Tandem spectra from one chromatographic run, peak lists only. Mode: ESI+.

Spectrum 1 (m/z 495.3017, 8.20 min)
(495.296,1.00)
(322.341,0.12)
(155.007,0.12)
(90.977,0.09)
(266.972,0.08)
(283.079,0.08)
(328.074,0.07)
(350.254,0.07)
(122.094,0.06)
(363.195,0.06)

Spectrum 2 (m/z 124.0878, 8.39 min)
(124.087,1.00)
(83.064,0.02)
(97.076,0.02)
(107.060,0.01)
(116.973,0.01)

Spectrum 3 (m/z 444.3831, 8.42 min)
(444.378,1.00)
(93.058,0.09)
(157.103,0.09)
(303.832,0.08)
(403.762,0.08)
(418.985,0.08)
(320.860,0.08)
(374.380,0.08)
(171.115,0.07)
(90.978,0.07)

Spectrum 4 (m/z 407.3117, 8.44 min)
(407.315,1.00)
(184.071,0.11)
(405.167,0.10)
(102.058,0.10)
(196.886,0.09)
(378.718,0.09)
(90.976,0.08)
(145.047,0.08)
(405.334,0.08)
(80.947,0.06)

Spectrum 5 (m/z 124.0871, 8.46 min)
(124.088,1.00)
(83.062,0.08)

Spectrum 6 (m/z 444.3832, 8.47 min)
(444.380,1.00)
(426.380,0.15)
(189.161,0.12)
(278.092,0.12)
(208.780,0.11)
(396.032,0.10)
(85.102,0.10)
(310.291,0.10)
(204.105,0.09)
(147.117,0.09)

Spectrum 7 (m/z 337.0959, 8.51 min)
(317.288,1.00)
(335.216,0.98)
(81.069,0.78)
(268.259,0.71)
(280.976,0.71)
(114.092,0.68)
(250.261,0.68)
(318.311,0.61)
(330.887,0.59)
(83.086,0.56)

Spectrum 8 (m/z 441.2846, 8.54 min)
(398.990,1.00)
(81.069,0.81)
(315.156,0.78)
(408.086,0.76)
(205.094,0.73)
(439.396,0.68)
(184.889,0.66)
(114.021,0.59)
(365.834,0.56)
(372.967,0.49)

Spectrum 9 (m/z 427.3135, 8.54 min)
(427.315,1.00)
(357.279,0.11)
(242.282,0.11)
(226.950,0.09)
(189.129,0.09)
(184.890,0.07)
(188.907,0.07)
(408.390,0.07)
(324.340,0.06)
(115.963,0.06)

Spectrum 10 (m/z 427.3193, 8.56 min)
(427.314,1.00)
(165.078,0.15)
(90.974,0.11)
(425.323,0.11)
(275.270,0.10)
(425.393,0.09)
(263.030,0.08)
(221.942,0.08)
(123.119,0.07)
(329.078,0.07)

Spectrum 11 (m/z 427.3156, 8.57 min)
(427.313,1.00)
(165.089,0.22)
(90.976,0.19)
(419.684,0.16)
(425.337,0.11)
(149.099,0.10)
(369.306,0.10)
(164.043,0.10)
(124.117,0.09)
(136.088,0.08)

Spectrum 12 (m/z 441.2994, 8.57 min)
(303.109,1.00)
(439.193,1.00)
(161.024,0.96)
(188.042,0.93)
(293.175,0.83)
(372.976,0.79)
(379.084,0.79)
(315.160,0.76)
(328.867,0.76)
(224.876,0.69)

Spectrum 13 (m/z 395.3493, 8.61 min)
(395.349,1.00)
(158.965,0.16)
(226.950,0.15)
(173.131,0.11)
(393.213,0.10)
(95.083,0.10)
(184.889,0.10)
(227.958,0.10)
(147.117,0.09)
(160.057,0.09)

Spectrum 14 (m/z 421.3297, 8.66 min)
(421.330,1.00)
(149.021,0.07)
(127.153,0.06)
(321.140,0.05)
(284.821,0.04)
(226.949,0.04)
(216.924,0.04)
(218.922,0.04)
(416.052,0.04)
(354.719,0.03)

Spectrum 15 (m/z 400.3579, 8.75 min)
(400.356,1.00)
(95.089,0.09)
(398.330,0.07)
(332.293,0.07)
(367.331,0.07)
(284.831,0.07)
(121.104,0.06)
(147.116,0.06)
(157.104,0.06)
(180.184,0.06)

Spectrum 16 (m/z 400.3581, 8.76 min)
(400.354,1.00)
(190.900,0.13)
(184.890,0.12)
(135.118,0.08)
(97.104,0.07)
(119.087,0.07)
(201.161,0.07)
(137.136,0.06)
(145.077,0.06)
(286.816,0.06)

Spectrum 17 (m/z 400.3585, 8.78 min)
(400.360,1.00)
(184.889,0.17)
(284.810,0.12)
(90.977,0.09)
(148.120,0.06)
(299.180,0.06)
(283.270,0.06)
(176.103,0.06)
(398.350,0.06)
(190.116,0.06)

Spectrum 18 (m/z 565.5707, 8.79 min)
(310.311,1.00)
(282.280,0.83)
(565.573,0.64)
(299.309,0.39)
(563.382,0.26)
(283.278,0.22)
(311.303,0.20)
(226.950,0.16)
(424.751,0.14)
(563.475,0.14)

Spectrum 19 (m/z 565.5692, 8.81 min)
(282.281,1.00)
(565.573,0.97)
(310.308,0.45)
(311.314,0.28)
(281.291,0.20)
(226.952,0.19)
(299.303,0.16)
(562.423,0.15)
(309.319,0.13)
(427.314,0.12)

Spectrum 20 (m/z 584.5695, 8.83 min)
(548.540,1.00)
(284.296,0.89)
(566.551,0.82)
(567.552,0.80)
(184.887,0.59)
(582.377,0.50)
(80.950,0.46)
(564.528,0.39)
(549.541,0.39)
(282.273,0.35)

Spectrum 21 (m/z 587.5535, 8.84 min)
(587.550,1.00)
(567.541,0.07)
(266.280,0.05)
(584.561,0.04)
(548.543,0.04)
(585.320,0.04)
(566.539,0.03)
(226.948,0.03)
(352.797,0.03)
(184.888,0.03)

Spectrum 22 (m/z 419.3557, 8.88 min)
(153.055,1.00)
(419.350,0.96)
(167.071,0.18)
(125.057,0.16)
(378.750,0.16)
(236.987,0.14)
(284.814,0.14)
(239.076,0.11)
(387.757,0.11)
(389.253,0.10)

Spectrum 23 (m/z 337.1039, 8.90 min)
(337.102,1.00)
(138.132,0.06)
(166.169,0.06)
(84.082,0.06)
(205.888,0.06)
(85.104,0.05)
(180.177,0.05)
(149.071,0.05)
(152.000,0.05)
(281.098,0.05)

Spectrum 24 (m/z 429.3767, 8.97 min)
(429.374,1.00)
(165.091,0.49)
(226.949,0.15)
(90.979,0.14)
(177.090,0.07)
(191.107,0.07)
(163.106,0.07)
(205.123,0.06)
(427.355,0.05)
(149.093,0.05)

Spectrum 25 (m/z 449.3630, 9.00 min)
(449.358,1.00)
(447.317,0.09)
(216.920,0.08)
(240.893,0.07)
(171.072,0.07)
(184.888,0.06)
(175.109,0.06)
(128.951,0.06)
(226.238,0.06)
(204.099,0.06)

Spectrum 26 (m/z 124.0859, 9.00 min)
(124.087,1.00)
(116.974,0.01)

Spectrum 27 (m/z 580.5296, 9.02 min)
(580.537,1.00)
(562.517,0.50)
(282.280,0.41)
(318.306,0.31)
(577.472,0.30)
(264.261,0.22)
(283.281,0.21)
(300.284,0.21)
(265.252,0.20)
(578.467,0.20)

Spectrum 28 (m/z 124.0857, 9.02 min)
(124.086,1.00)
(84.062,0.02)
(74.983,0.02)
(115.966,0.01)

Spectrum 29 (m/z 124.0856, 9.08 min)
(124.086,1.00)
(84.044,0.01)
(107.080,0.01)
(83.060,0.01)

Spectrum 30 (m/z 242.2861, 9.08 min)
(242.283,1.00)
(127.146,0.06)
(107.961,0.06)
(85.089,0.05)
(85.102,0.04)
(138.092,0.04)
(224.163,0.03)

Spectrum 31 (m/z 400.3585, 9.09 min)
(400.355,1.00)
(379.766,0.09)
(190.906,0.06)
(184.886,0.06)
(259.243,0.06)
(133.976,0.06)
(234.972,0.05)
(192.898,0.05)
(388.763,0.05)
(358.064,0.05)

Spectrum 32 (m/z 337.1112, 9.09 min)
(324.199,1.00)
(122.082,0.85)
(224.881,0.68)
(226.952,0.65)
(272.822,0.65)
(189.125,0.62)
(236.165,0.62)
(335.184,0.62)
(335.154,0.59)
(270.994,0.50)

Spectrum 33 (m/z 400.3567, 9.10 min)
(400.355,1.00)
(184.887,0.11)
(177.875,0.08)
(190.897,0.07)
(333.197,0.05)
(302.825,0.05)
(134.106,0.05)
(353.798,0.04)
(398.401,0.04)
(286.106,0.04)

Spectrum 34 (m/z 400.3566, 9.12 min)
(400.361,1.00)
(184.889,0.18)
(124.074,0.12)
(190.900,0.08)
(112.079,0.06)
(284.805,0.06)
(398.312,0.05)
(115.965,0.05)
(137.130,0.05)
(143.007,0.05)

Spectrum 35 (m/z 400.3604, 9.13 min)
(400.359,1.00)
(184.888,0.28)
(284.692,0.12)
(284.814,0.08)
(190.910,0.08)
(369.013,0.08)
(124.072,0.07)
(208.914,0.07)
(138.091,0.06)
(283.257,0.06)

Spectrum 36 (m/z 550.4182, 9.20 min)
(298.343,1.00)
(550.414,0.86)
(133.100,0.42)
(548.455,0.38)
(147.118,0.37)
(413.218,0.37)
(548.404,0.32)
(464.732,0.30)
(158.963,0.29)
(379.927,0.29)

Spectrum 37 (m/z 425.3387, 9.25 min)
(385.348,1.00)
(386.352,0.59)
(97.065,0.24)
(90.977,0.22)
(109.063,0.15)
(163.118,0.11)
(194.202,0.11)
(217.046,0.11)
(188.901,0.09)
(247.212,0.09)

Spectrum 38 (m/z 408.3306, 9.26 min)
(408.333,1.00)
(406.336,0.16)
(406.102,0.09)
(175.141,0.08)
(349.101,0.08)
(240.964,0.07)
(134.101,0.07)
(97.067,0.06)
(363.965,0.06)
(123.114,0.05)

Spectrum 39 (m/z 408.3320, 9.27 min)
(408.333,1.00)
(406.319,0.44)
(406.386,0.43)
(120.992,0.35)
(190.990,0.34)
(296.754,0.34)
(351.127,0.31)
(297.260,0.27)
(190.163,0.25)
(270.873,0.25)

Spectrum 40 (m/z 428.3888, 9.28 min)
(428.389,1.00)
(90.977,0.37)
(385.351,0.36)
(226.953,0.23)
(158.969,0.19)
(190.899,0.17)
(165.089,0.13)
(386.349,0.12)
(316.273,0.10)
(409.398,0.10)

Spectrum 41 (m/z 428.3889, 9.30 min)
(428.387,1.00)
(90.977,0.62)
(226.953,0.41)
(190.901,0.11)
(165.087,0.09)
(145.099,0.07)
(385.363,0.07)
(243.166,0.06)
(193.156,0.05)
(386.367,0.05)

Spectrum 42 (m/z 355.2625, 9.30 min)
(158.965,1.00)
(81.072,0.95)
(219.004,0.82)
(353.226,0.79)
(121.101,0.68)
(155.079,0.66)
(219.061,0.66)
(120.986,0.63)
(186.890,0.63)
(314.974,0.63)

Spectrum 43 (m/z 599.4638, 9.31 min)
(599.467,1.00)
(226.950,0.43)
(158.963,0.20)
(362.928,0.16)
(321.241,0.15)
(317.204,0.13)
(332.252,0.11)
(125.127,0.10)
(452.324,0.09)
(461.858,0.09)

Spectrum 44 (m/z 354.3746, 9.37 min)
(354.374,1.00)
(88.083,0.10)
(272.976,0.10)
(184.979,0.08)
(190.907,0.07)
(81.071,0.07)
(319.153,0.07)
(167.014,0.07)
(310.312,0.07)
(185.209,0.06)

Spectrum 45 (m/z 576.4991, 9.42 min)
(576.491,1.00)
(573.494,0.13)
(573.444,0.12)
(346.774,0.09)
(429.194,0.09)
(459.316,0.09)
(302.862,0.08)
(574.520,0.08)
(273.146,0.08)
(202.951,0.07)

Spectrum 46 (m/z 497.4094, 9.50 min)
(497.411,1.00)
(465.384,0.11)
(475.411,0.06)
(439.975,0.04)
(83.083,0.04)
(465.192,0.04)
(137.070,0.04)
(215.067,0.04)
(189.099,0.03)
(146.106,0.03)

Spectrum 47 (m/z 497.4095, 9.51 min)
(497.407,1.00)
(465.386,0.10)
(226.957,0.08)
(158.964,0.08)
(466.374,0.07)
(137.056,0.06)
(396.770,0.06)
(175.147,0.06)
(432.084,0.06)
(194.077,0.06)

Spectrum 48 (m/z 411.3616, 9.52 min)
(411.362,1.00)
(83.087,0.15)
(195.185,0.13)
(123.118,0.11)
(140.071,0.11)
(299.245,0.10)
(217.167,0.10)
(112.121,0.10)
(109.064,0.09)
(211.099,0.09)

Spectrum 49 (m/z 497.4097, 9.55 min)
(497.411,1.00)
(158.962,0.26)
(226.954,0.18)
(90.977,0.12)
(465.385,0.11)
(466.392,0.10)
(494.553,0.09)
(495.570,0.06)
(245.853,0.05)
(169.044,0.05)

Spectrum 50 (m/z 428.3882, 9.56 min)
(428.389,1.00)
(90.976,0.35)
(165.091,0.22)
(226.951,0.21)
(177.093,0.15)
(190.901,0.13)
(139.149,0.12)
(311.299,0.09)
(83.086,0.07)
(129.073,0.07)

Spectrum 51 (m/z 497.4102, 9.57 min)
(497.413,1.00)
(158.963,0.26)
(494.577,0.21)
(226.952,0.14)
(407.058,0.14)
(196.176,0.11)
(187.035,0.10)
(494.402,0.10)
(326.891,0.08)
(101.074,0.08)

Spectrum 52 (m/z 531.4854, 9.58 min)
(531.485,1.00)
(226.952,0.15)
(90.980,0.08)
(413.319,0.04)
(529.266,0.04)
(80.948,0.04)
(427.130,0.04)
(107.076,0.04)
(145.099,0.03)
(172.985,0.03)

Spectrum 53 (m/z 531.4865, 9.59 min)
(531.487,1.00)
(226.951,0.31)
(90.977,0.11)
(158.963,0.08)
(313.217,0.03)
(80.949,0.03)
(394.758,0.03)
(149.059,0.02)
(193.014,0.02)
(465.014,0.02)

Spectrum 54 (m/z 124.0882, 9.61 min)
(124.087,1.00)
(83.058,0.02)
(108.090,0.01)
(115.019,0.01)
(82.040,0.01)
(121.965,0.01)

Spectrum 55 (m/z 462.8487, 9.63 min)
(226.952,1.00)
(90.976,0.78)
(158.964,0.42)
(188.997,0.07)
(461.033,0.07)
(277.260,0.07)
(300.841,0.06)
(284.804,0.06)
(460.323,0.06)
(243.099,0.06)

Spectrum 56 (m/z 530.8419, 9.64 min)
(226.952,1.00)
(158.967,0.36)
(90.976,0.22)
(227.955,0.20)
(359.780,0.10)
(362.918,0.10)
(482.207,0.10)
(82.946,0.09)
(190.913,0.09)
(253.263,0.08)

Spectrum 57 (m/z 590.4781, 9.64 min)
(264.271,1.00)
(590.472,0.67)
(570.521,0.41)
(587.546,0.37)
(587.508,0.23)
(265.270,0.19)
(184.891,0.19)
(216.922,0.19)
(588.547,0.19)
(571.551,0.16)

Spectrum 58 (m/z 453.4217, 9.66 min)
(453.421,1.00)
(158.965,0.19)
(216.920,0.12)
(407.244,0.09)
(187.039,0.08)
(218.920,0.08)
(247.110,0.08)
(294.142,0.07)
(299.246,0.07)
(226.932,0.06)

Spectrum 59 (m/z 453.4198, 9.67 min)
(453.422,1.00)
(451.237,0.13)
(90.976,0.09)
(187.038,0.09)
(326.272,0.07)
(140.080,0.07)
(80.937,0.06)
(216.919,0.05)
(436.419,0.05)
(340.325,0.05)

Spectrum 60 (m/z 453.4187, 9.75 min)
(453.422,1.00)
(436.452,0.07)
(187.034,0.05)
(451.349,0.05)
(184.143,0.04)
(117.959,0.04)
(289.293,0.03)
(407.178,0.03)
(163.063,0.03)
(148.170,0.03)

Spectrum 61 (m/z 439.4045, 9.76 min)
(439.404,1.00)
(101.072,0.08)
(437.493,0.06)
(189.017,0.05)
(361.021,0.05)
(435.767,0.05)
(436.961,0.05)
(228.882,0.04)
(287.109,0.04)
(437.174,0.04)

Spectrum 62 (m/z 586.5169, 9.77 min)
(586.516,1.00)
(584.554,0.16)
(566.551,0.11)
(567.553,0.05)
(583.462,0.04)
(280.301,0.03)
(298.305,0.03)
(548.549,0.03)
(584.482,0.03)
(282.688,0.02)

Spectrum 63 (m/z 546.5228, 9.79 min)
(546.529,1.00)
(264.268,0.85)
(265.271,0.30)
(252.269,0.21)
(497.976,0.12)
(533.248,0.12)
(282.277,0.11)
(392.331,0.10)
(344.968,0.09)
(189.061,0.09)

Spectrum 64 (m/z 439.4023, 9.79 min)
(439.406,1.00)
(304.978,0.11)
(368.990,0.10)
(204.081,0.09)
(339.161,0.06)
(223.950,0.06)
(327.284,0.05)
(144.986,0.05)
(293.129,0.05)
(406.783,0.05)

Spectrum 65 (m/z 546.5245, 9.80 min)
(264.270,1.00)
(546.531,0.51)
(282.276,0.28)
(298.341,0.14)
(516.528,0.13)
(253.286,0.12)
(184.893,0.10)
(262.254,0.10)
(528.510,0.10)
(345.235,0.09)

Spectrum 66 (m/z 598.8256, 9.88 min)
(226.950,1.00)
(362.928,0.38)
(158.967,0.12)
(430.924,0.11)
(284.276,0.09)
(460.952,0.09)
(83.083,0.08)
(528.416,0.08)
(264.276,0.07)
(311.310,0.07)

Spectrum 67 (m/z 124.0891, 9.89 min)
(124.087,1.00)
(83.063,0.01)
(107.053,0.01)
(84.045,0.01)

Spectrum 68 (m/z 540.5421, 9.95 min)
(522.521,1.00)
(256.269,0.45)
(90.975,0.44)
(523.532,0.39)
(284.293,0.33)
(266.284,0.20)
(264.271,0.15)
(200.949,0.14)
(303.302,0.12)
(186.121,0.12)

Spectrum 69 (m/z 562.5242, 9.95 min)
(562.517,1.00)
(90.977,0.64)
(559.522,0.63)
(226.948,0.45)
(560.473,0.25)
(560.513,0.24)
(559.474,0.18)
(264.267,0.15)
(158.966,0.13)
(559.376,0.12)

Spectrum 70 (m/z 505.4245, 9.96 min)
(505.424,1.00)
(503.283,0.20)
(320.865,0.09)
(503.352,0.05)
(388.844,0.05)
(204.982,0.04)
(135.005,0.04)
(389.848,0.04)
(502.348,0.04)
(368.990,0.04)

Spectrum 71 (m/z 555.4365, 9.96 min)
(555.436,1.00)
(273.180,0.58)
(327.223,0.40)
(552.634,0.27)
(553.345,0.22)
(328.234,0.18)
(216.922,0.14)
(553.845,0.12)
(274.184,0.11)
(536.532,0.11)

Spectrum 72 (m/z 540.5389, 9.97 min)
(522.525,1.00)
(284.293,0.92)
(540.533,0.75)
(200.953,0.31)
(523.526,0.31)
(285.297,0.25)
(256.269,0.18)
(226.954,0.16)
(267.290,0.15)
(538.521,0.13)

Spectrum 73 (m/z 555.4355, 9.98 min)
(555.437,1.00)
(327.226,0.20)
(273.178,0.15)
(552.637,0.09)
(328.228,0.06)
(274.179,0.06)
(553.455,0.05)
(553.850,0.05)
(553.352,0.04)
(216.921,0.04)

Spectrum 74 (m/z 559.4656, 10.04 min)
(559.470,1.00)
(557.498,0.20)
(263.240,0.13)
(471.876,0.11)
(326.882,0.09)
(83.086,0.08)
(97.099,0.06)
(264.266,0.06)
(284.286,0.06)
(393.178,0.06)

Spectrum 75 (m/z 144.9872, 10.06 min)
(121.966,1.00)
(131.961,0.11)
(123.965,0.06)
(122.971,0.03)
(103.958,0.02)

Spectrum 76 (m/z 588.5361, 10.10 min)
(585.488,1.00)
(588.538,0.71)
(586.484,0.35)
(226.957,0.09)
(586.415,0.08)
(486.047,0.07)
(574.562,0.07)
(162.999,0.07)
(216.919,0.07)
(284.302,0.07)

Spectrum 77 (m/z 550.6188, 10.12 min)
(298.348,1.00)
(534.527,0.72)
(548.539,0.70)
(299.357,0.53)
(117.071,0.40)
(140.073,0.39)
(516.508,0.33)
(296.294,0.32)
(504.024,0.31)
(120.985,0.30)

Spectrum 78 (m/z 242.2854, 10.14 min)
(242.282,1.00)
(85.101,0.07)
(229.094,0.04)
(107.964,0.04)
(199.090,0.04)
(185.891,0.03)
(211.173,0.03)
(187.061,0.03)
(195.971,0.03)
(172.980,0.03)

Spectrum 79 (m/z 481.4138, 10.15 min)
(481.416,1.00)
(345.241,0.14)
(107.966,0.13)
(352.892,0.11)
(477.971,0.11)
(348.002,0.10)
(403.004,0.10)
(365.941,0.09)
(123.050,0.08)
(90.977,0.07)

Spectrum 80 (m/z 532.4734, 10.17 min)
(532.468,1.00)
(226.951,0.58)
(514.474,0.13)
(90.976,0.10)
(515.462,0.10)
(529.492,0.08)
(200.951,0.07)
(268.990,0.07)
(158.965,0.06)
(513.453,0.06)

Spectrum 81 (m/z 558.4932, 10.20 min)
(558.491,1.00)
(541.484,0.17)
(158.963,0.16)
(515.320,0.15)
(226.947,0.13)
(299.310,0.12)
(540.490,0.08)
(555.309,0.08)
(490.396,0.08)
(284.987,0.07)

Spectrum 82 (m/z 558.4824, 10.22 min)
(558.478,1.00)
(226.949,0.88)
(555.436,0.44)
(158.962,0.39)
(540.479,0.38)
(555.553,0.37)
(90.978,0.36)
(556.441,0.27)
(216.919,0.26)
(541.473,0.26)

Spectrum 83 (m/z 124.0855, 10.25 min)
(124.088,1.00)
(83.060,0.04)
(107.061,0.01)

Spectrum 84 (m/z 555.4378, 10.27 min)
(555.439,1.00)
(287.197,0.61)
(536.534,0.37)
(298.309,0.27)
(313.210,0.26)
(552.640,0.20)
(256.261,0.18)
(553.366,0.18)
(280.301,0.16)
(553.276,0.16)

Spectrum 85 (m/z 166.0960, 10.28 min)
(166.096,1.00)
(124.088,0.63)
(148.090,0.13)
(126.105,0.09)
(107.060,0.08)
(149.087,0.08)
(108.057,0.07)
(125.073,0.06)
(111.118,0.06)
(125.089,0.05)

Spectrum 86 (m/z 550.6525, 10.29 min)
(298.346,1.00)
(536.544,0.39)
(287.198,0.38)
(547.485,0.38)
(548.482,0.31)
(299.353,0.18)
(256.246,0.16)
(165.133,0.15)
(465.278,0.15)
(548.384,0.15)

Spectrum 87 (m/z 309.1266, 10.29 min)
(309.129,1.00)
(238.080,0.13)
(178.097,0.12)
(169.112,0.11)
(262.884,0.10)
(260.027,0.09)
(90.973,0.08)
(177.009,0.08)
(237.080,0.08)
(265.013,0.08)

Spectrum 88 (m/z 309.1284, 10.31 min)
(309.132,1.00)
(90.978,0.14)
(172.981,0.12)
(158.966,0.09)
(123.079,0.09)
(289.139,0.08)
(80.948,0.08)
(291.145,0.08)
(87.978,0.07)
(246.111,0.07)

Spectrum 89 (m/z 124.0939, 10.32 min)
(108.065,1.00)

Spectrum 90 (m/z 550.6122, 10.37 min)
(298.349,1.00)
(165.064,0.22)
(264.268,0.22)
(109.068,0.21)
(243.936,0.20)
(244.946,0.20)
(282.272,0.20)
(182.982,0.18)
(281.302,0.18)
(284.295,0.18)

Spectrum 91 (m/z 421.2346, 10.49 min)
(421.236,1.00)
(158.962,0.21)
(216.924,0.21)
(354.978,0.12)
(225.208,0.12)
(90.975,0.11)
(239.157,0.10)
(321.135,0.09)
(347.186,0.09)
(226.963,0.09)

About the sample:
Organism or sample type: Homo sapiens
Instrument: impact
Preparation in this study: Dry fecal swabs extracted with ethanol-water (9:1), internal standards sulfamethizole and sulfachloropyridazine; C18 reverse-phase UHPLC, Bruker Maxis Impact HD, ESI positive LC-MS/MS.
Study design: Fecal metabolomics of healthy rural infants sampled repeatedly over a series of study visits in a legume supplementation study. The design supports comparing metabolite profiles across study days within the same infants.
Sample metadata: material: feces; extract: ethanol-water (9:1); time: day 6; clinical group: healthy; method: C18 reverse phase, ESI positive, Maxis Impact HD
Project: Malawi Legume Study
